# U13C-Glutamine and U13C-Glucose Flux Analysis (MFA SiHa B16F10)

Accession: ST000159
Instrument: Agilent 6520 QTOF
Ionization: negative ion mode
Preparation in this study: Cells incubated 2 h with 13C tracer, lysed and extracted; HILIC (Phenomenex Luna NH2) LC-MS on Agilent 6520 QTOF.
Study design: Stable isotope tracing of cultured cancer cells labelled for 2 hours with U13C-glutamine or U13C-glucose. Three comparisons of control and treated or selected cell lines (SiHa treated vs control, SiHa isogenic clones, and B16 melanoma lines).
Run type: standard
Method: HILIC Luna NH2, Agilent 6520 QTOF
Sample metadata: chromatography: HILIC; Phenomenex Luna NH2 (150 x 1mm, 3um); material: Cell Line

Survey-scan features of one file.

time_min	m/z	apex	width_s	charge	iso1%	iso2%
19.14	414.828	2.7e4	7	-	-	-
19.14	534.815	6.2e3	7	-	-	-
19.14	256.873	4.1e3	7	1	25	-
19.16	353.859	5.0e4	73	-	-	-
19.19	313.903	5.3e3	7	-	-	-
19.19	750.686	5.2e3	5	-	-	-
19.21	955.984	9.2e3	7	-	-	-
19.21	510.816	5.2e3	7	-	-	-
19.21	805.996	4.1e3	7	1	22	-
19.21	690.718	3.9e3	28	-	-	-
19.24	474.843	9.8e3	105	-	-	-
19.27	374.865	5.9e3	128	-	-	-
19.31	805.984	5.0e3	6	-	-	-
19.31	316.928	5.0e3	129	-	-	-
19.32	336.899	1.7e4	245	-	-	-
19.34	552.769	2.4e4	88	-	-	-
19.36	475.843	3.6e3	80	-	-	-
19.37	628.747	3.2e4	504	-	-	-
19.37	534.811	6.1e3	97	-	-	-
19.37	494.799	5.0e3	301	1	29	-
19.39	690.723	3.6e3	9	-	-	-
19.41	689.715	4.1e3	294	-	-	-
19.42	294.890	7.3e4	128	-	-	-
19.42	274.881	5.9e4	125	-	-	-
19.42	353.858	5.1e4	129	-	-	-
19.42	414.825	2.9e4	125	-	-	-
19.42	337.899	4.7e3	156	-	-	-
19.42	434.833	4.4e3	70	-	-	-
19.44	275.881	1.3e4	229	-	-	-
19.44	390.969	8.6e3	34	-	-	-
19.44	363.824	3.8e3	228	-	-	-
19.46	492.801	3.3e4	125	-	-	-
19.46	450.931	4.2e3	66	1	36	-
19.47	509.813	6.5e3	691	-	-	-
19.49	551.770	2.5e4	125	-	-	-
19.49	671.704	6.1e3	129	-	-	-
19.51	214.914	1.3e4	129	-	-	-
19.51	748.681	8.7e3	501	-	-	-
19.51	338.898	3.3e3	32	-	-	-
19.52	276.880	1.0e4	300	-	-	-
19.52	256.960	6.2e3	59	-	-	-
19.54	312.900	3.0e4	125	-	-	-
19.59	370.869	2.6e5	516	-	-	-
19.59	397.866	3.9e3	152	-	-	-
19.59	235.924	3.4e3	20	-	-	-
19.61	690.716	4.3e3	35	-	-	-
19.61	810.651	3.9e3	32	1	54	-
19.61	504.817	3.8e3	174	-	-	-
19.62	352.859	2.0e5	125	-	-	-
19.64	232.925	2.0e5	125	-	-	-
19.64	310.902	1.7e5	125	-	-	-
19.64	490.803	1.0e5	489	-	-	-
19.64	630.746	1.5e4	125	-	-	-
19.64	355.857	8.7e3	223	-	-	-
19.66	431.835	3.6e4	125	-	-	-
19.66	432.834	3.1e4	88	-	-	-
19.66	256.870	4.7e3	59	-	-	-
19.66	335.904	4.5e3	45	-	-	-
19.69	955.974	9.9e3	125	-	-	-
19.69	957.974	4.0e3	94	-	-	-
19.72	750.680	5.1e3	121	-	-	-
19.72	338.894	3.5e3	7	-	-	-
19.74	416.828	3.6e3	41	-	-	-
19.76	372.867	5.6e4	125	-	-	-
19.76	493.800	1.0e4	125	-	-	-
19.76	434.832	4.2e3	156	-	-	-
19.76	416.822	3.3e3	9	-	-	-
19.77	292.892	4.5e5	453	-	-	-
19.77	430.836	1.1e5	512	-	-	-
19.77	371.869	6.7e4	125	-	-	-
19.77	311.902	3.6e4	516	-	-	-
19.77	670.704	1.1e4	199	-	-	-
19.77	313.901	5.4e3	92	-	-	-
19.77	356.855	4.8e3	57	-	-	-
19.77	632.744	3.5e3	134	-	-	-
19.79	293.892	8.9e4	522	-	-	-
19.79	550.770	6.0e4	199	-	-	-
19.79	491.802	3.7e4	125	-	-	-
19.79	688.714	7.3e3	80	-	-	-
19.79	554.770	4.6e3	40	-	-	-
19.79	253.023	3.4e3	13	-	-	-
19.79	394.906	3.2e3	145	-	-	-
19.81	413.825	3.4e4	125	-	-	-
19.82	296.889	5.3e3	304	-	-	-
19.82	322.867	3.3e3	35	-	-	-
19.86	810.646	3.7e3	102	-	-	-
19.86	395.874	3.3e3	70	-	-	-
19.87	808.648	5.8e3	125	-	-	-
19.89	354.857	4.3e4	128	-	-	-
19.89	553.769	7.8e3	155	-	-	-
19.91	396.870	1.1e4	13	-	-	-
19.94	312.985	1.1e4	129	-	-	-
19.94	672.706	5.9e3	125	-	-	-
19.94	554.773	3.9e3	8	-	-	-
19.96	809.648	3.8e3	89	-	-	-
19.96	456.836	3.2e3	29	-	-	-
19.99	749.681	5.3e3	645	-	-	-
20.01	433.834	8.2e3	133	-	-	-
20.01	338.894	3.5e3	15	-	-	-
20.02	295.890	1.2e4	384	-	-	-
20.04	334.937	3.1e3	73	-	-	-
20.07	554.770	4.2e3	110	-	-	-
20.09	508.813	1.7e4	328	-	-	-
20.11	416.825	3.4e3	54	-	-	-
20.14	322.866	3.1e3	80	-	-	-
20.16	335.902	4.2e3	15	-	-	-
20.17	416.820	3.6e3	9	-	-	-
20.27	373.867	1.1e4	112	-	-	-
20.29	629.747	1.6e4	463	-	-	-
20.29	235.922	3.2e3	69	-	-	-
20.31	275.881	1.2e4	86	-	-	-
20.31	805.994	4.6e3	29	-	-	-
20.44	433.839	6.9e3	9	-	-	-
20.44	749.688	4.9e3	11	-	-	-
20.44	316.931	4.6e3	11	-	-	-
20.49	335.904	4.0e3	65	-	-	-
20.52	390.969	7.5e3	11	-	-	-
20.52	805.988	5.3e3	88	1	25	-
20.54	510.812	5.9e3	152	-	-	-
20.57	690.716	3.7e3	96	-	-	-
20.62	356.857	3.8e3	55	-	-	-
20.66	809.646	3.6e3	19	-	-	-
20.76	967.015	1.0e4	8	-	-	-
20.76	276.879	9.9e3	42	-	-	-
20.77	552.770	2.1e4	10	-	-	-
20.79	416.825	3.4e3	63	-	-	-
20.81	256.872	4.2e3	58	-	-	-
20.82	337.902	3.3e3	8	-	-	-
20.87	334.852	4.4e3	8	-	-	-
20.87	534.816	4.3e3	6	-	-	-
20.89	312.988	9.8e3	16	-	-	-
20.89	504.823	3.4e3	8	-	-	-
20.96	345.014	6.1e3	115	1	27	-
20.97	534.808	4.6e3	23	1	42	-
21.02	688.713	6.8e3	54	-	-	-
21.07	313.898	5.1e3	23	-	-	-
21.11	256.961	5.4e3	12	-	-	-
21.12	749.674	4.5e3	19	-	-	-
21.12	689.714	3.6e3	38	-	-	-
21.12	404.977	3.5e3	18	-	-	-
21.16	311.900	3.3e4	15	-	-	-
21.22	256.869	4.5e3	20	-	-	-
21.22	689.718	3.8e3	17	-	-	-
21.24	256.960	5.4e3	15	-	-	-
21.26	996.014	9.4e3	125	1	23	-
21.29	415.822	6.6e3	19	-	-	-
21.31	810.652	3.7e3	17	-	-	-
21.37	808.650	5.5e3	38	-	-	-
21.44	493.802	8.7e3	38	-	-	-
21.47	670.704	9.9e3	394	1	57	-
21.47	316.929	4.0e3	32	-	-	-
21.52	689.714	3.6e3	146	-	-	-
21.62	256.872	3.9e3	31	-	-	-
21.71	413.825	2.9e4	404	-	-	-
21.71	672.705	5.2e3	103	-	-	-
21.72	355.856	8.0e3	409	-	-	-
21.72	809.647	3.6e3	121	-	-	-
21.77	690.716	3.6e3	19	-	-	-
21.79	352.859	1.8e5	336	1	25	21
21.79	294.890	7.0e4	404	-	-	-
21.79	371.869	6.0e4	406	-	-	-
21.79	550.770	5.6e4	330	1	42	-
21.79	491.803	3.4e4	398	-	-	-
21.79	414.825	2.6e4	406	-	-	-
21.79	688.714	6.6e3	378	-	-	-
21.79	810.647	3.5e3	20	-	-	-
21.81	432.834	2.8e4	366	1	26	-
21.81	508.813	1.5e4	392	-	-	-
21.81	396.867	8.2e3	155	-	-	-
21.81	416.821	3.2e3	7	-	-	-
21.82	805.987	5.4e3	68	-	-	-
21.84	321.869	6.0e3	252	-	-	-
21.87	235.921	3.1e3	20	-	-	-
21.89	235.924	3.3e3	72	-	-	-
21.91	335.903	3.5e3	84	-	-	-
21.92	355.859	7.5e3	6	-	-	-
21.94	808.651	4.8e3	8	-	-	-
21.96	510.812	5.4e3	136	-	-	-
21.99	630.746	1.3e4	395	-	-	-
21.99	554.770	3.7e3	8	-	-	-
21.99	356.858	3.2e3	8	-	-	-
22.01	316.928	4.4e3	142	-	-	-
22.01	337.898	3.4e3	28	-	-	-
22.09	373.867	1.0e4	115	-	-	-
22.09	256.870	4.6e3	75	-	-	-
22.12	330.999	4.7e3	57	-	-	-
22.16	374.866	5.4e3	210	-	-	-
22.22	415.825	6.7e3	155	-	-	-
22.26	808.647	5.3e3	297	-	-	-
22.26	416.820	3.1e3	16	-	-	-
22.37	554.767	4.0e3	54	-	-	-
22.39	275.881	1.2e4	336	-	-	-
22.42	433.834	7.3e3	156	-	-	-
22.49	810.646	3.7e3	237	-	-	-
22.71	296.889	4.7e3	191	-	-	-
22.76	356.855	3.8e3	248	-	-	-
22.79	748.675	7.3e3	9	-	-	-
22.84	492.801	2.9e4	401	-	-	-
22.84	996.005	8.2e3	9	-	-	-
22.86	416.824	3.5e3	98	-	-	-
22.92	256.871	4.3e3	43	-	-	-
22.96	554.774	3.3e3	9	1	40	-
23.01	234.923	2.5e4	525	-	-	-
23.01	553.769	6.9e3	120	-	-	-
23.02	810.653	3.6e3	8	-	-	-
23.19	474.843	4.6e3	55	-	-	-
23.21	434.832	3.4e3	90	-	-	-
23.44	554.768	3.6e3	55	-	-	-
23.51	996.015	1.0e4	162	-	-	-
23.64	253.021	3.2e3	144	-	-	-
23.67	690.714	3.6e3	156	-	-	-
24.02	671.704	5.0e3	46	-	-	-
24.19	553.768	5.8e3	41	-	-	-
24.26	253.020	3.5e3	41	-	-	-
24.27	256.870	4.3e3	267	-	-	-
24.47	450.932	3.9e3	221	-	-	-
24.71	810.643	3.4e3	11	-	-	-
24.71	690.714	3.2e3	22	-	-	-
24.74	336.898	7.7e3	11	-	-	-
24.77	355.855	6.7e3	11	-	-	-
24.84	494.799	3.8e3	67	-	-	-
24.86	631.745	5.0e3	102	-	-	-
24.91	330.999	5.2e3	224	-	-	-
24.91	671.703	4.5e3	74	-	-	-
25.17	374.866	4.5e3	53	1	17	-
25.19	957.973	4.4e3	305	1	24	-
25.21	690.715	3.2e3	57	-	-	-
25.31	334.846	3.8e3	9	-	-	-
25.32	316.928	4.1e3	149	-	-	-
25.42	334.849	4.0e3	67	-	-	-
25.69	434.832	3.3e3	130	-	-	-
25.77	494.799	4.1e3	26	-	-	-
25.87	296.890	4.0e3	18	-	-	-
26.07	510.812	5.0e3	148	-	-	-
26.17	331.000	4.7e3	21	-	-	-
26.39	957.980	3.4e3	14	-	-	-
26.41	374.866	4.8e3	68	-	-	-
26.52	330.999	5.3e3	45	-	-	-
26.54	235.922	3.2e3	104	-	-	-
26.56	450.932	4.1e3	70	-	-	-
26.64	689.713	3.4e3	174	-	-	-
26.71	235.925	3.2e3	16	-	-	-
26.72	196.904	1.2e4	721	-	-	-
26.72	345.014	8.2e3	386	1	26	16
26.74	214.914	1.4e4	390	-	-	-
26.74	295.890	1.1e4	116	-	-	-
26.74	390.965	8.5e3	486	-	-	-
26.76	253.021	3.7e3	139	-	-	-
26.81	554.768	3.6e3	211	-	-	-
26.81	689.713	3.6e3	56	-	-	-
26.86	233.925	3.1e4	398	-	-	-
26.87	232.925	2.0e5	395	-	-	-
26.87	551.769	2.2e4	69	-	-	-
26.89	274.881	6.0e4	404	-	-	-
26.89	234.923	2.6e4	69	-	-	-
26.89	805.992	5.0e3	9	-	-	-
26.89	690.715	4.0e3	116	-	-	-
26.91	292.891	4.2e5	78	-	-	-
26.91	352.858	1.8e5	83	-	-	-
26.91	310.903	1.6e5	407	-	-	-
26.91	490.801	8.8e4	70	-	-	-
26.91	293.890	8.4e4	22	-	-	-
26.91	312.901	2.8e4	402	-	-	-
26.91	493.800	8.4e3	353	-	-	-
26.92	276.879	1.1e4	410	-	-	-
26.92	553.769	6.8e3	210	-	-	-
26.92	672.704	5.1e3	284	-	-	-
26.92	422.991	3.3e3	73	-	-	-
26.94	550.769	5.3e4	70	-	-	-
26.94	629.746	1.3e4	63	-	-	-
26.94	671.704	5.5e3	95	-	-	-
26.94	510.811	5.4e3	62	1	29	-
26.94	374.865	5.1e3	73	-	-	-
26.94	494.799	4.8e3	115	-	-	-
26.96	292.893	4.2e5	27	-	-	-
26.96	352.860	1.7e5	10	-	-	-
26.96	550.772	5.3e4	10	-	-	-
26.96	432.833	2.8e4	75	1	26	-
26.96	313.901	5.5e3	414	-	-	-
26.96	750.680	5.0e3	387	-	-	-
26.96	749.679	5.0e3	60	-	-	-
26.97	629.747	1.3e4	167	-	-	-
26.97	808.648	5.0e3	41	1	68	78
26.97	334.848	4.4e3	136	-	-	-
26.97	335.905	3.9e3	34	-	-	-
26.99	296.888	5.0e3	88	-	-	-
27.01	372.868	4.9e4	403	1	20	-
27.01	275.881	1.3e4	80	-	-	-
27.01	631.745	5.2e3	132	-	-	-
27.01	434.832	3.8e3	84	-	-	-
27.01	356.855	3.7e3	111	-	-	-
27.02	336.899	1.4e4	242	1	27	-
27.02	256.960	7.1e3	113	-	-	-
27.02	415.824	6.3e3	235	-	-	-
27.02	416.824	3.2e3	120	-	-	-
27.06	474.843	6.8e3	118	-	-	-
27.06	337.898	3.6e3	92	-	-	-
27.07	396.867	9.3e3	87	-	-	-
27.07	316.928	5.6e3	46	-	-	-
27.07	397.865	3.6e3	61	-	-	-
27.09	335.062	5.9e3	19	1	29	-
27.09	546.933	3.5e3	19	-	-	-
27.11	408.990	1.5e4	17	1	34	18
27.11	486.968	8.2e3	17	1	42	25
27.11	334.936	3.3e3	67	-	-	-
27.12	349.024	1.9e4	16	1	25	16
27.12	427.001	1.6e4	18	1	36	22
27.12	289.057	7.5e3	17	-	-	-
27.12	534.810	5.0e3	108	1	54	-
27.14	257.080	3.7e3	22	-	-	-
27.17	312.986	1.2e4	367	-	-	-
27.19	422.993	3.5e3	25	-	-	-
27.26	334.940	3.1e3	7	-	-	-
27.31	330.998	5.7e3	94	-	-	-
27.31	394.905	3.2e3	47	-	-	-
27.32	355.859	7.2e3	7	-	-	-
27.34	256.872	3.4e3	9	-	-	-
27.34	422.994	3.2e3	29	-	-	-
27.37	312.986	1.2e4	44	-	-	-
27.37	296.890	3.7e3	57	-	-	-
27.37	399.840	3.2e3	43	-	-	-
27.44	509.809	4.0e3	12	-	-	-
27.44	253.018	3.2e3	7	1	22	16
27.54	321.868	5.4e3	347	-	-	-
27.57	256.963	5.8e3	8	-	-	-
27.59	295.891	7.8e3	9	-	-	-
27.61	334.938	3.2e3	33	-	-	-
27.62	295.889	7.1e3	59	-	-	-
27.66	968.010	3.4e3	113	-	-	-
27.67	543.099	5.8e3	27	1	43	-
27.69	451.160	4.4e3	23	1	40	18
27.77	275.879	7.3e3	15	-	-	-
27.77	450.932	5.1e3	193	-	-	-
27.79	256.963	5.5e3	7	-	-	-
27.81	355.860	4.9e3	15	-	-	-
27.81	450.936	4.9e3	7	-	-	-
27.81	433.834	3.9e3	38	-	-	-
27.86	955.974	1.4e4	409	1	21	-
27.89	321.871	5.8e3	15	-	-	-
27.94	415.828	3.8e3	17	-	-	-
28.04	275.881	6.5e3	62	-	-	-
28.06	413.825	1.4e4	69	-	-	-
28.06	629.746	5.4e3	57	-	-	-
28.16	312.985	9.8e3	19	-	-	-
28.26	585.344	3.2e4	18	1	37	9
28.27	583.328	1.5e4	19	1	42	-
28.29	256.963	4.4e3	11	-	-	-
28.31	274.883	2.5e4	7	-	-	-
28.31	628.747	9.6e3	55	1	47	-
28.32	377.271	1.4e4	19	-	-	-
28.34	372.944	3.7e3	17	-	-	-
28.36	412.828	3.8e4	9	-	-	-
28.36	630.750	3.9e3	10	-	-	-
28.36	255.236	3.5e3	7	-	-	-
28.49	312.988	1.0e4	289	-	-	-
28.49	529.182	3.5e3	44	1	46	34
28.51	469.212	6.6e3	43	-	-	-
28.54	377.273	1.8e4	41	1	28	11
28.56	547.193	6.8e3	39	1	43	-
28.64	968.010	4.4e3	67	-	-	-
28.67	395.191	4.7e3	18	-	-	-
28.69	299.202	8.9e3	17	1	25	-
28.69	473.167	8.3e3	17	1	33	-
28.82	629.742	3.2e3	21	-	-	-
28.82	999.923	3.2e3	99	-	-	-
28.89	471.294	3.2e3	76	-	-	-
28.92	552.770	4.4e3	62	-	-	-
28.96	309.206	4.1e3	19	-	-	-
28.99	372.948	3.3e3	68	-	-	-
29.01	477.199	3.1e3	18	1	35	-
29.09	485.188	3.4e3	43	1	36	-
29.14	311.223	8.7e3	48	1	23	-
29.22	309.197	3.6e3	6	1	21	-
29.26	213.186	7.9e3	24	-	-	-
29.26	471.293	3.5e3	9	-	-	-
29.27	227.201	4.2e3	23	-	-	-
29.27	387.151	3.8e3	23	1	38	-
29.27	427.183	3.1e3	24	1	35	-
29.31	199.170	8.3e3	22	1	14	-
29.31	253.217	4.4e3	18	-	-	-
29.31	373.134	3.7e3	22	1	31	-
29.32	295.159	3.3e3	44	-	-	-
29.42	313.238	4.9e3	44	-	-	-
29.44	241.217	3.1e3	22	-	-	-
29.47	457.230	3.2e3	45	-	-	-
29.52	471.297	4.6e3	71	-	-	-
29.54	269.215	7.4e3	33	-	-	-
29.59	545.226	4.9e3	293	-	-	-
29.59	628.752	4.0e3	6	-	-	-
29.59	275.882	3.3e3	75	-	-	-
29.61	443.181	5.0e3	31	1	31	-
29.64	492.802	4.9e3	20	-	-	-
29.66	171.139	4.2e3	27	-	-	-
29.66	253.021	4.0e3	186	-	-	-
29.66	309.203	3.1e3	19	-	-	-
29.71	628.747	3.6e3	56	-	-	-
29.74	455.218	4.0e3	27	1	39	-
29.76	267.197	7.7e3	46	-	-	-
29.77	429.199	1.8e4	28	1	33	17
29.79	255.234	2.5e4	28	1	18	-
